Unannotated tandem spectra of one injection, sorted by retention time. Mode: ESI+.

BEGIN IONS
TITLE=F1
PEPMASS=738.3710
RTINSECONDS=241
104.111 27
143.087 21
181.048 22
184.074 100
185.074 49
225.093 19
241.088 27
312.994 18
373.214 25
413.248 17
467.228 20
467.340 35
468.278 17
471.147 22
519.154 20
560.188 23
615.730 18
616.150 20
619.708 22
655.616 17
684.493 20
687.158 20
702.222 22
717.336 19
735.235 17
736.346 19
736.395 20
738.378 63
END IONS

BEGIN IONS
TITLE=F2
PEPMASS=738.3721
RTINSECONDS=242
120.082 32
140.068 36
149.100 47
161.065 29
180.009 35
184.073 97
195.066 42
201.168 40
217.153 37
253.020 39
257.096 47
267.202 39
280.921 42
282.082 29
297.183 34
330.912 32
341.130 37
381.194 34
415.121 30
419.006 31
448.231 31
540.116 31
586.268 36
677.164 30
723.248 49
733.237 34
736.357 32
738.373 100
END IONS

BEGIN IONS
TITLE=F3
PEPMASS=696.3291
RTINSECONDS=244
160.105 14
187.067 18
189.128 14
220.101 17
221.155 13
235.018 23
235.149 18
237.153 13
271.102 15
272.082 15
278.132 14
297.073 12
303.233 13
369.162 14
370.033 13
389.157 14
424.948 13
434.856 12
484.872 15
485.087 13
510.272 12
517.814 12
522.293 18
550.271 15
564.194 13
577.158 15
653.297 31
696.326 100
END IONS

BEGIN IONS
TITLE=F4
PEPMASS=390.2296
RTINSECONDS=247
99.079 20
109.106 15
111.069 14
122.030 18
123.029 19
125.094 15
135.108 15
143.106 24
149.030 19
151.115 19
154.128 19
169.117 15
215.180 14
219.094 16
228.133 17
231.182 16
233.194 28
247.072 16
251.201 32
251.237 17
269.214 27
291.963 16
306.104 17
308.097 17
353.227 16
372.227 14
388.240 21
390.229 100
END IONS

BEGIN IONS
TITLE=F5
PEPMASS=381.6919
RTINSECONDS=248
81.073 49
97.064 43
104.106 100
105.068 48
109.098 45
121.116 56
133.085 40
149.978 42
151.051 36
162.020 80
169.102 40
184.072 88
216.100 42
240.086 37
242.076 40
258.112 66
284.164 43
292.751 56
293.217 40
294.679 50
302.318 41
330.175 55
330.681 37
337.096 38
363.307 52
373.175 43
374.174 49
381.690 70
END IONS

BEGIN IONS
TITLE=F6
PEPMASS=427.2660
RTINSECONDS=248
123.078 43
155.102 39
159.113 49
162.106 28
169.108 49
173.130 51
191.144 43
192.004 40
197.131 40
211.131 38
220.913 26
227.164 44
314.268 39
318.107 17
321.132 31
325.148 25
332.933 19
349.211 25
369.162 39
371.231 37
372.193 36
391.257 32
393.265 38
395.709 25
411.230 21
425.173 33
425.247 28
427.265 100
END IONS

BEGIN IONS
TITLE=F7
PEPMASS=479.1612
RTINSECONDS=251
75.986 34
95.090 48
97.064 47
99.082 41
103.051 36
104.105 40
137.096 40
142.934 34
164.923 57
173.138 39
174.100 36
175.103 42
175.149 71
253.194 40
271.207 61
272.203 77
273.731 38
309.154 59
311.147 36
412.259 41
425.126 53
443.145 100
444.152 68
458.267 35
460.144 34
461.143 68
466.156 35
479.159 92
END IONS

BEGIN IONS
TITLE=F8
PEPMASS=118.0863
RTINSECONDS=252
77.003 2
118.086 100
END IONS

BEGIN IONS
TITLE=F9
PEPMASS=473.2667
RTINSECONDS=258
93.071 17
109.063 17
113.104 20
116.019 21
123.085 17
139.072 24
144.013 19
144.035 25
147.114 19
162.022 26
163.072 21
163.109 20
165.125 35
175.114 18
179.048 80
179.144 22
193.149 19
197.159 20
241.199 18
259.201 20
277.219 30
278.217 20
295.226 43
370.243 17
437.168 18
438.270 21
440.466 17
473.266 100
END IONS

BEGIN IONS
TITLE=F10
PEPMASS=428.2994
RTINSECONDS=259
101.060 47
131.084 62
137.094 60
145.098 46
163.146 73
165.137 63
175.082 58
193.157 52
197.089 78
200.118 68
209.149 64
220.160 57
236.242 68
249.148 52
263.133 54
283.161 64
323.262 62
341.240 70
377.964 46
379.202 68
387.343 67
394.102 94
394.224 47
395.233 46
395.271 49
409.197 51
409.253 54
428.293 100
END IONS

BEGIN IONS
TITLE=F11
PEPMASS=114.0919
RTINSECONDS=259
97.007 47
114.093 100
END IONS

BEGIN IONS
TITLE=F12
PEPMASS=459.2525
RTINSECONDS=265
99.080 48
117.017 72
117.073 71
147.116 76
149.042 54
151.119 51
163.151 52
167.146 83
182.057 50
189.128 62
217.194 100
221.093 59
235.213 49
237.141 56
239.089 61
239.124 63
263.207 46
299.036 55
302.172 53
333.198 45
346.219 66
389.090 45
397.221 66
423.240 45
441.248 53
443.186 67
456.230 80
457.335 62
END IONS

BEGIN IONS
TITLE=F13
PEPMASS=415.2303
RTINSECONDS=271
93.071 55
99.082 58
145.029 42
161.128 40
167.113 58
171.114 39
209.152 54
237.076 37
243.216 39
249.020 40
249.098 42
261.218 50
265.211 47
267.157 44
273.205 56
279.226 100
282.302 38
297.240 60
302.134 44
302.961 47
353.194 65
361.237 83
375.044 35
379.248 35
381.039 35
399.197 52
399.225 37
399.280 46
END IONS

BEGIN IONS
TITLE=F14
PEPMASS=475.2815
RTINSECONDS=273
83.050 64
107.085 80
121.103 93
131.084 83
147.119 74
162.026 100
163.107 90
165.053 81
185.131 66
187.078 70
187.140 69
193.050 90
193.127 76
225.104 60
234.156 80
251.138 83
279.231 69
295.215 73
418.241 96
418.872 61
419.279 73
428.915 63
438.304 96
440.262 60
457.266 80
457.282 71
467.731 87
471.069 86
END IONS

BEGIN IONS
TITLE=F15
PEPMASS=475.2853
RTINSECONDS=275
109.069 24
125.047 30
128.108 29
139.047 24
161.097 30
171.117 29
174.003 25
178.997 26
193.132 31
215.110 26
297.076 24
297.241 28
312.179 27
319.211 35
343.266 26
349.044 28
364.228 24
368.215 27
369.215 24
394.232 27
414.935 27
419.234 32
440.270 26
440.337 32
441.113 29
459.292 32
473.298 26
475.280 100
END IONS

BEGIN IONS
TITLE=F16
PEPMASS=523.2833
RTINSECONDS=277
97.066 38
105.070 24
109.102 24
133.104 36
147.080 24
149.099 22
162.020 26
171.114 24
179.052 38
193.130 23
197.130 36
199.154 32
211.146 24
215.141 21
286.075 29
321.934 22
333.203 31
334.229 28
379.066 23
487.257 25
498.492 21
504.271 22
507.498 29
508.509 27
509.340 24
519.634 26
521.354 26
523.277 100
END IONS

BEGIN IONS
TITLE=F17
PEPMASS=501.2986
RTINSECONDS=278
95.092 14
99.078 14
131.086 17
145.101 15
159.053 18
163.151 16
167.108 15
181.050 14
245.119 15
245.151 15
269.225 19
283.174 14
285.219 15
305.249 44
306.251 23
323.260 32
408.268 14
409.120 15
454.931 15
464.291 15
465.283 23
483.300 15
483.398 15
484.272 20
497.707 16
498.364 14
498.483 14
501.297 100
END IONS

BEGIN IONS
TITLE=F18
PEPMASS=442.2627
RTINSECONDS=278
101.061 18
111.084 20
129.066 17
151.144 20
175.145 32
177.031 23
187.157 27
189.127 16
201.168 21
203.149 22
217.077 18
239.113 15
246.061 19
267.257 21
285.226 27
288.799 20
303.234 40
317.002 21
322.251 18
367.212 18
375.148 23
406.182 20
407.240 17
409.249 20
425.321 16
426.293 18
428.195 16
442.264 100
END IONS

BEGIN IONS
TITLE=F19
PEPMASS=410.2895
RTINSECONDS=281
91.055 4
99.080 11
100.082 4
103.042 4
105.070 5
107.054 5
109.065 5
117.064 6
119.090 5
127.080 6
133.103 5
144.111 5
151.113 10
163.143 4
165.131 4
175.901 5
189.158 5
213.073 6
215.752 4
237.159 5
251.123 4
268.162 5
273.146 4
352.226 5
356.065 5
359.260 4
408.279 4
410.291 100
END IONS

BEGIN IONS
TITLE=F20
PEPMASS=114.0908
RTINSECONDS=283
96.960 10
114.091 100
END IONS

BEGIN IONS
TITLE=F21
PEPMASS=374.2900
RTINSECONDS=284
85.029 17
111.113 31
116.062 30
144.104 53
167.067 27
201.084 10
203.141 24
209.158 15
212.092 3
219.100 21
240.228 32
250.937 14
259.169 24
261.135 19
299.160 14
304.097 24
311.175 26
317.112 23
341.248 18
350.955 20
355.105 24
355.191 14
355.259 26
356.207 14
357.161 18
372.216 24
374.289 100
END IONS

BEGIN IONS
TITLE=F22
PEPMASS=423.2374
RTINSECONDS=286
149.030 9
167.115 72
227.254 9
229.106 93
231.917 9
240.234 63
263.214 66
278.010 72
295.209 71
336.192 56
339.198 34
358.180 26
365.283 93
366.284 65
379.969 35
382.142 62
382.655 18
385.226 69
394.090 44
406.279 59
407.285 74
410.267 74
421.252 57
421.287 100
END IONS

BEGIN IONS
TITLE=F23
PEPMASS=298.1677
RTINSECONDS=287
90.026 36
121.106 76
144.032 62
146.019 72
151.110 61
155.144 100
179.146 34
191.162 70
220.054 53
233.169 20
246.192 57
248.882 79
256.902 59
257.240 41
274.887 54
281.238 50
END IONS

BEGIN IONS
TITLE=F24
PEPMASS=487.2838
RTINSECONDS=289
79.051 24
95.082 23
134.103 24
138.134 22
149.132 22
161.133 31
162.023 39
205.112 20
209.149 26
211.146 21
215.034 22
227.128 22
273.224 22
283.156 22
284.162 27
291.257 22
292.251 22
309.232 26
309.241 25
343.215 22
349.233 22
366.234 25
377.087 24
379.093 20
396.228 27
469.277 38
470.297 20
487.284 100
END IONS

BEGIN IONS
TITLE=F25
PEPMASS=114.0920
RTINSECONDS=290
103.995 19
114.092 100
END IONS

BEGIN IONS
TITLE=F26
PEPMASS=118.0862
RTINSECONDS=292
101.009 4
118.088 100
END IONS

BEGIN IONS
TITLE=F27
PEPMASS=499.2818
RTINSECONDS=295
99.077 24
119.088 22
131.083 31
140.061 19
160.083 18
161.135 25
162.027 20
168.101 17
171.116 18
172.124 19
177.153 17
187.153 17
189.125 30
221.132 17
225.161 19
247.117 18
257.225 18
293.204 21
378.241 20
396.248 18
406.232 17
406.298 17
439.257 17
455.258 18
464.320 19
481.273 18
483.277 23
499.279 100
END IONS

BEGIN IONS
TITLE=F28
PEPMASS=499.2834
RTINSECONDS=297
113.041 19
116.109 19
119.091 29
121.103 26
155.104 21
163.108 22
167.144 22
169.105 26
199.154 19
237.101 28
275.177 22
276.068 20
283.258 26
285.220 28
294.205 21
303.228 20
304.236 28
329.073 21
343.226 20
357.164 23
387.230 26
395.943 24
428.870 29
464.290 22
465.241 21
474.043 24
481.285 21
499.279 100
END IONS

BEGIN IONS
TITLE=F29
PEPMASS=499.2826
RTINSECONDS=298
90.092 48
93.067 44
127.109 37
140.067 60
145.101 52
149.049 59
162.017 61
181.080 44
187.154 53
188.162 44
219.017 38
233.157 41
249.120 51
294.813 44
303.231 40
324.876 37
353.223 57
361.218 42
396.259 37
433.258 39
448.282 50
454.999 49
466.151 55
483.276 38
494.899 38
497.197 39
497.275 44
499.285 100
END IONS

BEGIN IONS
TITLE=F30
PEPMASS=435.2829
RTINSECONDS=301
119.088 41
139.050 27
140.064 27
144.111 27
176.099 38
184.078 28
225.081 44
227.119 47
249.149 38
302.218 29
305.253 33
307.807 36
319.222 27
348.906 33
375.244 30
378.239 26
379.852 32
390.861 25
400.203 30
401.034 27
401.249 39
415.308 37
416.297 23
418.982 31
420.228 24
433.229 29
433.307 41
435.285 100
END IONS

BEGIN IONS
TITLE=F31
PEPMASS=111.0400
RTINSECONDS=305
88.023 49
90.525 54
98.512 100
108.741 16
END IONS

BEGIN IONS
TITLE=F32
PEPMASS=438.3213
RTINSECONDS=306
85.026 6
97.062 6
99.081 10
108.089 6
123.098 10
135.120 7
144.101 7
145.104 9
155.149 7
161.133 14
161.158 7
163.108 6
167.146 8
170.104 5
171.122 6
179.098 6
212.106 6
227.011 6
235.128 7
243.179 8
259.202 6
307.117 7
323.362 6
366.204 6
430.151 8
436.221 6
436.263 6
438.323 100
END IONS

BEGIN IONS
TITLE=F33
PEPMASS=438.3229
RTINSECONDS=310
91.053 11
95.084 11
105.068 10
124.119 11
145.101 8
146.106 8
147.112 8
151.117 10
159.081 8
169.105 8
184.221 13
186.236 8
189.164 13
199.140 9
239.141 9
278.229 8
285.703 8
301.099 9
307.079 8
344.170 7
351.108 10
360.686 8
380.240 11
385.144 8
421.349 15
423.343 7
436.294 13
438.323 100
END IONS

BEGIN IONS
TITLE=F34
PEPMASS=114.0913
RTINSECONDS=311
113.939 27
114.092 100
END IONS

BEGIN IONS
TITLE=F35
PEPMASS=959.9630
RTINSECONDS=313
140.068 32
148.981 30
231.016 27
247.166 26
264.719 25
281.144 38
311.196 27
349.162 37
393.128 27
427.246 32
446.108 26
486.546 26
504.261 27
551.863 31
581.263 30
592.789 34
596.172 29
619.366 25
644.249 36
672.279 26
703.160 38
752.487 27
791.070 24
822.913 25
897.055 26
933.511 28
938.681 31
959.958 100
END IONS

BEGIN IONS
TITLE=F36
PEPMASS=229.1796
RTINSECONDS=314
81.087 10
113.070 20
168.114 77
195.099 100
196.130 77
211.039 88
212.236 77
224.967 58
225.875 48
END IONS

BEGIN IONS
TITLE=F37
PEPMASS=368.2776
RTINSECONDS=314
129.078 35
144.100 38
165.099 29
205.160 39
206.970 20
207.176 22
215.901 29
244.147 27
250.081 10
259.790 4
309.211 20
313.884 12
328.710 4
331.209 26
331.249 30
332.230 26
349.110 34
365.337 4
366.132 43
366.188 32
366.268 37
368.283 100
END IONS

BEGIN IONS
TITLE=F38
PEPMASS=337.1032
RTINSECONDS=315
95.086 72
170.156 100
195.027 78
195.099 68
217.053 68
241.193 54
272.187 33
273.948 53
276.970 52
320.377 61
335.227 46
END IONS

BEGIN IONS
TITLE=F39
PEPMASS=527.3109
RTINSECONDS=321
107.087 33
123.082 24
140.080 26
159.113 40
162.020 22
175.148 27
239.110 34
259.162 27
266.997 34
271.247 28
282.900 33
289.167 30
307.281 35
331.264 29
333.071 24
343.159 28
349.140 30
371.200 28
403.250 26
430.259 22
443.224 24
450.388 42
466.142 25
467.233 22
495.337 33
509.286 24
525.296 27
527.311 100
END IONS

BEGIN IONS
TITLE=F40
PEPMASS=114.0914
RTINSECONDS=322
101.529 19
114.091 100
END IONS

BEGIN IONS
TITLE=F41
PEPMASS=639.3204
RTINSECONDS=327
118.085 8
145.057 7
148.990 49
150.988 5
166.996 8
227.203 5
276.960 6
292.877 8
292.976 7
294.970 9
326.195 7
330.399 9
331.007 5
331.156 100
332.160 13
333.143 7
333.184 5
351.223 5
371.300 6
403.259 5
468.557 5
475.168 5
509.771 5
541.392 5
570.240 7
587.323 7
605.371 6
625.397 7
END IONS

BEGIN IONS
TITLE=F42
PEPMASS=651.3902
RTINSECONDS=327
144.032 5
148.991 3
149.096 2
165.168 3
183.173 12
184.175 4
193.237 3
246.226 3
275.153 2
281.198 2
296.221 2
306.295 3
308.956 3
326.200 100
326.251 2
326.298 3
327.026 3
327.203 20
327.237 4
328.195 7
331.146 2
341.225 2
343.230 2
350.140 3
383.133 2
473.129 5
494.218 2
577.349 2
END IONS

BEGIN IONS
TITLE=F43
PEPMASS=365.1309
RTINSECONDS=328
117.976 14
151.107 13
167.072 13
213.126 11
219.208 12
223.152 17
225.116 17
238.014 14
238.115 13
239.132 25
240.135 10
241.137 13
248.173 12
255.003 10
255.120 17
257.143 41
258.147 14
275.150 72
275.200 13
276.155 19
276.206 15
277.198 13
287.260 13
291.810 17
293.160 28
311.185 22
347.113 20
365.132 100
END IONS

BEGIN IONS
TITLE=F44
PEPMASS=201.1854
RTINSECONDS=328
93.073 44
117.092 47
121.099 54
135.958 33
136.070 25
151.190 5
181.163 35
184.072 36
184.131 36
201.184 100
END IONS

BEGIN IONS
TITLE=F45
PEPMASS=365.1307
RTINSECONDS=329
147.121 18
167.144 27
195.132 16
200.982 18
217.074 22
218.985 17
221.084 18
239.137 53
251.173 13
257.141 41
258.149 37
258.251 12
273.221 20
275.154 64
275.198 16
276.157 30
276.963 10
278.149 8
293.164 47
311.189 17
329.233 17
329.267 18
346.360 23
347.124 46
348.264 20
354.094 21
363.216 7
365.132 100
END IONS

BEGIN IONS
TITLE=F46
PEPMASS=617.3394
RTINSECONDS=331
83.085 10
95.089 17
99.046 16
109.098 12
123.113 13
125.064 18
145.103 10
165.162 21
183.174 100
184.178 41
185.185 15
217.150 11
224.136 12
227.132 16
242.120 13
246.142 13
263.123 10
309.172 11
309.218 14
310.159 11
353.952 10
401.225 13
401.277 10
427.250 14
562.340 11
585.354 10
615.365 11
617.344 16
END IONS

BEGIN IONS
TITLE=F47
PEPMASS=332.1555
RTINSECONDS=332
114.094 8
123.113 8
130.162 10
135.118 12
148.988 100
149.060 52
149.988 5
150.061 15
150.843 5
150.982 6
151.137 7
155.107 8
157.119 5
167.000 14
173.115 7
201.151 9
221.120 5
225.182 7
268.269 9
269.263 6
285.212 5
295.233 8
297.214 6
299.153 4
299.220 6
299.253 6
329.305 6
332.152 8
END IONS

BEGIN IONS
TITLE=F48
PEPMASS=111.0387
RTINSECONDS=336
88.027 100
91.029 100
97.027 56
99.013 88
100.010 75
102.034 73
106.141 81
109.117 29
END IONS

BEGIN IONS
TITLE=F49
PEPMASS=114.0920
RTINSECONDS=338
113.094 23
114.068 23
114.092 100
END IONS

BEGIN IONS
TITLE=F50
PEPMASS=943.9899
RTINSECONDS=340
133.085 34
239.144 18
337.268 21
352.215 26
353.131 22
413.191 23
437.168 30
441.201 18
459.104 20
485.845 28
487.156 21
496.247 29
504.190 26
525.141 25
528.367 20
531.264 36
553.410 26
580.353 26
589.430 21
626.312 16
679.204 16
727.001 18
805.415 16
886.122 26
909.105 23
911.450 16
943.993 73
944.000 100
END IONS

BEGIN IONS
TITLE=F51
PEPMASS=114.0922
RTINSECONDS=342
114.091 100
114.414 20
END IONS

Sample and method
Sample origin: Homo sapiens
Mass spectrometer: maXis
Study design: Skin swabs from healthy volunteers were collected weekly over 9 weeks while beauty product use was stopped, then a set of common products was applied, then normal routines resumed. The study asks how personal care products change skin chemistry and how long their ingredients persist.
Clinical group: healthy
Material: skin swab, Armpit
Method: C18 positive ESI, maXis Q-TOF
Treatment: personal products resumed
Time: week 9
Project: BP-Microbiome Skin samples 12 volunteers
